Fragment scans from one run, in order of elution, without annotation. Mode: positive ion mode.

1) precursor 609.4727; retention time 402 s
INTENSE (>50%)	91.0500	269.2481
MODERATE (15-50%)	115.0720	117.0888	270.2519	423.3651
FAINT (<15%)	92.0544	101.0918	116.0743	118.0918	119.0833	131.0830	149.0936	159.1364	175.1321	207.1370	265.1800	271.2535	424.3694	609.4682

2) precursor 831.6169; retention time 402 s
INTENSE (>50%)	831.6180
FAINT (<15%)	87.0403	89.0536	116.0783	117.0878	167.1352	175.1244	186.1199	227.2022	233.1754	244.1635	262.2006	460.2884	513.3346	668.5789	811.6301	827.6601	828.6741	829.0601	829.5809	829.6713

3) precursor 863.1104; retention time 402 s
INTENSE (>50%)	117.0886	175.1323	186.1224	244.1654	563.3760	679.4656
MODERATE (15-50%)	99.0768	101.0930	115.0730	157.1030	157.1217	159.1366	215.1445	233.1758	273.1876	302.2113	331.2273	389.2509	445.2823	447.2935	505.3365	619.4023	621.4156	737.5042	795.5444	859.0759	859.5767	860.0748

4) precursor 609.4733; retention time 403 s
INTENSE (>50%)	91.0497	269.2482
MODERATE (15-50%)	115.0723	270.2508	423.3632
FAINT (<15%)	92.0544	99.0769	101.0914	116.0745	117.0878	119.0816	131.0821	149.0962	159.1370	173.1170	175.1345	207.1372	208.1431	227.1976	228.2059	265.1790	411.3608	424.3634	606.4370	606.5342	607.4340	607.4965

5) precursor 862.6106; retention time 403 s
INTENSE (>50%)	117.0863	175.1313	186.1249	215.1451	233.1758	244.1664	273.1887	302.2091	389.2552	447.2995	563.3781	858.5802	859.0808	859.5800
MODERATE (15-50%)	99.0762	101.0924	115.0713	157.1222	159.1353	185.1163	302.7118	331.2340	505.3374	561.3611	621.4186	679.4556	737.5029	795.5452

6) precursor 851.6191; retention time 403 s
INTENSE (>50%)	117.0882	175.1314	233.1740
MODERATE (15-50%)	87.0389	99.0765	101.0922	108.0837	115.0717	137.1038	157.1210	159.1370	166.1268	195.1469	204.1532	262.1960	291.2154	320.2379	367.2716	847.6455
FAINT (<15%)	215.1634	258.1633	291.7202	349.2615	407.2997	425.3130	599.4302	657.4799	848.6403

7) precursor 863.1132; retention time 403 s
INTENSE (>50%)	117.0873	175.1315	186.1245	215.1456	244.1653	273.1876	302.2070	679.4537	859.0829
MODERATE (15-50%)	101.0923	115.0733	157.1036	157.1206	206.1418	233.1767	302.7082	331.2285	360.2491	389.2557	447.2940	505.3340	563.3777	621.4177	737.5047	738.5076	795.5406	853.5822	859.5757

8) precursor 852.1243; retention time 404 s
INTENSE (>50%)	117.0883	175.1317	233.1749
MODERATE (15-50%)	87.0403	99.0769	101.0938	108.0825	115.0732	137.1038	157.1213	166.1292	204.1538	262.1967	291.2162	320.2355	349.2597	425.3123
FAINT (<15%)	97.0600	159.1372	195.1490	234.1777	251.1852	289.2000	291.7123	309.2283	367.2694	483.3478	657.4758

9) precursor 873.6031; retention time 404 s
INTENSE (>50%)	873.5995
FAINT (<15%)	87.0358	99.0772	117.0870	157.1193	175.1302	215.1438	227.1964	233.1767	244.1686	273.1881	320.2533	389.2538	447.2905	505.3387	563.3824	621.4162	677.4443	679.4507	680.4600	737.5010	738.5043	869.5746	869.6437	870.6710	871.1192	871.6277	871.9586

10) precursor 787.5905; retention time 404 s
INTENSE (>50%)	787.5906
FAINT (<15%)	227.2011	228.2010	323.2596	626.5750	783.6360	784.6107	784.6393	785.5560	785.6054

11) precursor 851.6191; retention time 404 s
INTENSE (>50%)	117.0870	175.1317	204.1539	233.1739
MODERATE (15-50%)	87.0395	101.0923	108.0819	115.0715	137.1045	157.1218	159.1371	166.1259	195.1504	262.1959	291.2183	320.2378	349.2641
FAINT (<15%)	99.0757	146.1096	231.1546	234.1803	320.7368	329.2422	367.2739	426.3155	483.3541	541.3951	599.4336

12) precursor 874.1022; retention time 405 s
INTENSE (>50%)	874.1010
FAINT (<15%)	81.0272	101.0925	115.0716	157.1188	175.1329	176.1354	186.1226	215.1663	233.1743	302.7057	389.2582	447.2935	505.3456	506.3385	563.3798	621.4163	679.4639	738.5012	796.5515	869.6641	870.4930	870.6626	870.8533	871.1232	871.6276	872.1254	872.5952

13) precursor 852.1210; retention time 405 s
INTENSE (>50%)	117.0875	175.1314	204.1534	233.1747	262.1965	291.2161
MODERATE (15-50%)	99.0765	101.0919	108.0819	115.0722	137.1049	157.1203	166.1263	320.2390	349.2593	367.2731	425.3097
FAINT (<15%)	159.1374	215.1633	231.1577	234.1793	251.1848	320.7415	378.2792	407.2994	483.3577	541.3957	599.4514

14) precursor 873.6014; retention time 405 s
INTENSE (>50%)	873.6025
FAINT (<15%)	115.0724	117.0895	157.1194	175.1317	186.1250	215.1458	215.1626	233.1745	331.2306	371.2440	447.3058	503.3227	505.3402	506.3401	563.3791	621.4225	622.4122	674.6282	679.4543	737.4999	795.5490	853.5804	869.6019	869.6512	870.6295	871.1269	871.6243

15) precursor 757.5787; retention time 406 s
INTENSE (>50%)	757.5796
FAINT (<15%)	101.0919	105.0007	115.0732	117.0868	175.1347	201.1839	227.2028	243.1579	273.7092	370.2336	399.3009	411.3614	412.3613	438.2978	457.3340	467.3243	496.8269	525.3526	576.5530	738.5896	753.6180	754.4499	754.5912	754.8792	755.5313	755.5714	755.6120

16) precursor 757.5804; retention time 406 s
INTENSE (>50%)	757.5776
FAINT (<15%)	108.0840	117.0880	191.1780	227.1610	227.2015	228.2015	233.1733	262.2521	281.2462	331.2054	357.1766	372.2520	393.2879	411.3618	412.3593	508.4524	576.5342	583.3875	610.4706	612.9100	679.4327	737.4878	753.6200	754.5771	754.6273	755.5593	755.6079

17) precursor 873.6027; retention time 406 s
INTENSE (>50%)	873.6002
FAINT (<15%)	99.0768	117.0881	175.1305	186.1248	215.1545	233.1745	273.1902	302.2069	331.2218	360.2499	447.2988	505.3343	561.3509	563.3663	621.4168	679.4614	737.5031	796.5496	853.5643	854.5881	862.6112	869.6615	870.6049	870.6552	871.0120	871.1249	871.6277

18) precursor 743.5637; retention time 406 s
INTENSE (>50%)	743.5639
FAINT (<15%)	87.0392	115.0712	117.0873	145.0863	175.1323	227.1974	228.2051	231.1588	233.1753	292.2227	307.2664	323.2595	395.3639	407.2896	427.3174	429.2978	543.3813	685.5019	739.5703	740.5555	740.6100	741.5300	741.5919

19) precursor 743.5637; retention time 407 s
INTENSE (>50%)	743.5637
FAINT (<15%)	101.0912	108.0838	115.0723	117.0880	157.1181	175.1310	195.1464	227.1997	228.2021	323.2584	739.6110	740.6202	741.4958	741.5880

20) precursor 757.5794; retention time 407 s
INTENSE (>50%)	757.5792
FAINT (<15%)	85.0964	117.0888	157.1036	221.1261	227.2012	228.1977	265.1328	323.2593	349.2644	371.2493	380.2466	409.2645	411.3632	412.3658	496.3282	497.8189	583.8951	587.4141	621.4072	712.6008	753.5894	753.6257	754.5162	754.5939	754.6295	755.4996	755.5898

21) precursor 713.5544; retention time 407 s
INTENSE (>50%)	713.5533
FAINT (<15%)	144.1101	173.1590	179.1844	185.1327	217.1386	225.1680	227.2047	228.2026	247.2450	255.0952	265.1930	273.1826	290.2466	297.2389	311.1190	323.2606	350.2999	437.3549	439.3564	667.5368	709.5580	710.5106	710.5856	710.7574	710.9676	711.4197	711.5608

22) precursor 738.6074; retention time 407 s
INTENSE (>50%)	227.2005
MODERATE (15-50%)	738.6060
FAINT (<15%)	137.1019	175.1302	213.2207	228.1785	228.2042	229.2056	434.2914	509.3679	553.3889	736.5172	736.5699

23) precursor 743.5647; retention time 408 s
INTENSE (>50%)	743.5641
FAINT (<15%)	99.0768	108.0827	115.0717	117.0880	157.1217	166.1273	175.1340	204.1556	227.2009	228.2027	233.1742	291.2151	323.2611	411.3521	543.3776	739.6100	740.5160	740.5667	740.6145	741.5421	741.5807

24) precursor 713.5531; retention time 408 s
INTENSE (>50%)	713.5536
FAINT (<15%)	93.0666	115.1348	117.0900	218.8590	227.1969	267.1599	279.2306	293.0114	323.2625	475.2934	543.3723	670.2643	682.3702	709.5969	710.4853	710.5660	710.9825	711.4517	711.5391

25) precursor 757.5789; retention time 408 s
INTENSE (>50%)	757.5803
FAINT (<15%)	117.0881	175.1302	227.2013	228.2014	229.2132	233.1741	267.8550	389.2492	409.2623	411.3672	412.3734	413.3687	459.3384	545.4020	546.3992	587.4118	588.4152	612.9089	669.5004	723.5345	724.5400	753.5877	754.5223	754.6031	755.4680	755.5612	755.8585

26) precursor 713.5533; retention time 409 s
INTENSE (>50%)	713.5533
FAINT (<15%)	173.1556	227.2000	228.2007	231.1947	307.2747	323.2570	513.3461	709.5744	710.4756	710.5159	710.5900	711.0026	711.4531	711.5321	711.5584

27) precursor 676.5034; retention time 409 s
INTENSE (>50%)	227.2010
MODERATE (15-50%)	115.1094	117.0879	173.1516	175.1325	233.1756	337.1032	365.1397
FAINT (<15%)	89.0547	99.0746	115.0771	177.1149	195.1106	215.1703	217.1092	222.1014	228.1980	241.1570	257.2503	283.2700	291.2133	307.2595	309.3065	349.2787	366.1421	367.2764	465.3434	674.5171

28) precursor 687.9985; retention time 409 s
INTENSE (>50%)	227.1994
MODERATE (15-50%)	115.1096	173.1521	185.1333	214.1594	231.1957	269.2453	685.4990	685.5587
FAINT (<15%)	81.0248	117.0873	133.0843	175.1318	211.1298	228.2018	233.1762	243.1809	272.1963	308.2755	309.2701	347.2713	388.2636	389.2560	401.2256	445.3173	461.2910	684.5562	686.4871

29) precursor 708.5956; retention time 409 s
INTENSE (>50%)	227.2004	708.6013
MODERATE (15-50%)	228.2064	365.1381
FAINT (<15%)	115.0723	115.1087	169.1047	173.1483	175.1322	234.1790	247.1317	253.1350	265.2733	269.1532	279.2426	283.2626	309.2871	393.3584	407.9441	412.3689	447.3453	691.5681	703.7192	705.0143	705.4257	705.4604	705.5100	706.5340

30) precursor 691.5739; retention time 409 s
INTENSE (>50%)	227.2005	689.4955
FAINT (<15%)	81.0265	133.0827	169.1952	173.1509	174.1529	196.1300	228.1984	231.1944	243.1769	244.1775	271.2278	297.2228	309.2789	371.2423	381.2714	454.3987

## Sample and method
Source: Homo sapiens
MS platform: maXis
This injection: material: skin; clinical group: healthy
Data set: DrugMetabolism
Tags: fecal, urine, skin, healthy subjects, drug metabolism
